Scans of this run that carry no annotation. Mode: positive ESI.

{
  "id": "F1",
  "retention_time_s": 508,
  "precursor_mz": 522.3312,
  "peakList": [[185.142, 65], [200.085, 72], [210.109, 75], [221.155, 77], [226.958, 65], [233.109, 77], [244.917, 67], [253.282, 77], [281.107, 74], [287.125, 95], [291.165, 61], [322.192, 74], [339.289, 70], [349.161, 61], [373.268, 75], [445.722, 61], [449.237, 63], [456.845, 82], [463.308, 81], [476.262, 74], [484.217, 61], [489.432, 72], [503.298, 63], [519.332, 74], [520.217, 98], [520.332, 100], [520.481, 86], [520.581, 75]]
}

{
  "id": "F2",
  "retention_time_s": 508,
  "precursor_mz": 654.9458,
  "peakList": [[335.219, 13], [336.224, 3], [339.287, 100], [340.290, 19], [341.292, 3]]
}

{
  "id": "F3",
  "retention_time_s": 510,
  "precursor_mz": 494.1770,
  "peakList": [[109.068, 3], [149.098, 3], [161.133, 3], [178.128, 16], [187.137, 11], [191.969, 3], [196.139, 6], [200.782, 3], [205.144, 5], [216.149, 4], [219.124, 4], [224.156, 6], [288.926, 3], [336.279, 100], [336.781, 42], [337.207, 3], [337.282, 10], [337.788, 5], [339.282, 6], [355.254, 17], [356.244, 5], [373.263, 8], [453.323, 4], [478.385, 3], [491.321, 4], [492.336, 4], [492.408, 3], [492.544, 4]]
}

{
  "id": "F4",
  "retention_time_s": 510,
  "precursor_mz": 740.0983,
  "peakList": [[159.131, 16], [210.063, 14], [219.050, 17], [339.284, 49], [343.146, 13], [355.237, 15], [364.162, 15], [383.310, 13], [387.330, 15], [419.245, 15], [420.237, 15], [421.232, 13], [422.248, 16], [423.257, 14], [423.306, 22], [424.273, 15], [424.312, 24], [428.992, 15], [535.872, 14], [567.265, 15], [651.483, 25], [681.491, 100], [682.492, 63], [683.490, 25], [692.530, 20], [694.530, 15], [711.367, 14], [737.485, 35]]
}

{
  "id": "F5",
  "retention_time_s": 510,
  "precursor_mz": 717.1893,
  "peakList": [[95.088, 5], [148.089, 5], [196.139, 5], [299.223, 19], [317.237, 7], [325.243, 5], [335.218, 5], [336.783, 5], [337.258, 9], [339.287, 8], [355.252, 50], [356.253, 24], [373.186, 5], [373.260, 28], [374.270, 8], [385.284, 5], [397.246, 9], [400.286, 9], [401.258, 100], [402.207, 5], [402.260, 22], [403.263, 12], [405.314, 6], [419.265, 9], [422.810, 5], [443.293, 5], [616.244, 5], [671.551, 6]]
}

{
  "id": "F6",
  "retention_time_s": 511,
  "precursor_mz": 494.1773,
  "peakList": [[131.002, 2], [178.129, 6], [187.135, 14], [196.140, 3], [205.144, 4], [224.153, 4], [336.279, 100], [336.781, 37], [337.282, 16], [337.776, 6], [338.276, 4], [355.194, 2], [355.255, 5], [356.259, 3], [356.786, 3], [373.265, 2]]
}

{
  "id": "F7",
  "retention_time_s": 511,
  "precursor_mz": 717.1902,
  "peakList": [[137.102, 5], [178.134, 4], [281.218, 11], [299.232, 7], [317.236, 5], [339.288, 5], [355.251, 54], [356.252, 10], [356.794, 4], [361.775, 4], [371.299, 4], [373.263, 26], [374.267, 15], [398.251, 4], [399.207, 8], [400.213, 4], [401.257, 100], [402.260, 25], [402.303, 5], [403.267, 5], [404.836, 4], [405.304, 4], [419.268, 13], [420.267, 5], [671.549, 11], [672.547, 6], [672.665, 4], [700.466, 4]]
}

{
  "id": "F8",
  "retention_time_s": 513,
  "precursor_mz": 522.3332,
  "peakList": [[107.049, 40], [198.072, 42], [208.137, 45], [225.076, 55], [236.238, 35], [237.110, 40], [264.268, 87], [265.173, 45], [266.136, 44], [270.311, 45], [276.233, 45], [281.234, 40], [328.802, 45], [336.782, 100], [339.285, 65], [362.303, 45], [367.264, 43], [387.048, 40], [406.977, 35], [407.246, 35], [447.245, 37], [457.420, 41], [483.386, 41], [508.200, 54], [519.255, 51], [519.555, 38], [520.303, 45], [520.370, 62]]
}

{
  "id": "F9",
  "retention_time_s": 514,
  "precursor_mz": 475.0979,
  "peakList": [[98.971, 34], [131.003, 30], [148.974, 36], [157.091, 43], [158.966, 35], [159.115, 31], [201.089, 38], [259.259, 32], [261.147, 37], [278.132, 31], [298.180, 38], [336.279, 61], [339.286, 81], [347.205, 32], [359.317, 40], [377.271, 33], [405.224, 45], [434.521, 32], [435.258, 81], [436.271, 42], [437.262, 32], [438.258, 31], [439.246, 35], [460.392, 30], [470.387, 35], [472.341, 34], [473.354, 100], [473.418, 40]]
}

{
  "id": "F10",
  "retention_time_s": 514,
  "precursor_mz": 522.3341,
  "peakList": [[135.080, 80], [173.076, 61], [187.144, 63], [193.143, 63], [200.108, 75], [223.145, 78], [247.084, 86], [332.254, 71], [375.221, 100], [385.292, 64], [407.165, 66], [419.277, 63], [456.276, 81], [472.336, 69], [481.393, 97], [483.340, 44], [496.323, 75], [502.473, 66], [519.292, 73], [519.351, 69], [519.832, 73], [520.331, 64], [520.386, 44]]
}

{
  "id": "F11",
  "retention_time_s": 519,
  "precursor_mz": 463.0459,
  "peakList": [[122.104, 48], [151.110, 65], [218.196, 56], [240.268, 59], [270.796, 51], [277.090, 51], [345.302, 57], [345.327, 88], [364.261, 49], [393.207, 100], [394.214, 47], [399.260, 61], [407.326, 55], [412.281, 57], [420.203, 72], [420.231, 52], [425.314, 53], [444.386, 45], [447.387, 52], [450.736, 55], [451.252, 65], [460.280, 48], [461.203, 48], [461.279, 43]]
}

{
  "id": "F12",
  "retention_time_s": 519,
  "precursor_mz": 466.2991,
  "peakList": [[95.086, 35], [105.067, 35], [133.098, 40], [172.077, 45], [179.121, 35], [183.058, 36], [184.890, 40], [187.062, 46], [226.949, 57], [242.290, 38], [310.185, 42], [331.927, 44], [332.914, 43], [399.917, 40], [401.319, 40], [404.242, 47], [407.209, 47], [448.343, 50], [449.465, 44], [450.237, 36], [459.256, 37], [463.275, 43], [463.290, 100], [463.773, 94], [464.157, 36], [464.243, 42], [464.284, 50], [464.427, 37]]
}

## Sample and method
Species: Cyanobacteria
Instrument: maXis
Preparation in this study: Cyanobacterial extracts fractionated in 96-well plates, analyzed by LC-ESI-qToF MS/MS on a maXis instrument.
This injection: method: LC-ESI-qToF MS/MS, maXis
Title: Cyanobacteria
Repository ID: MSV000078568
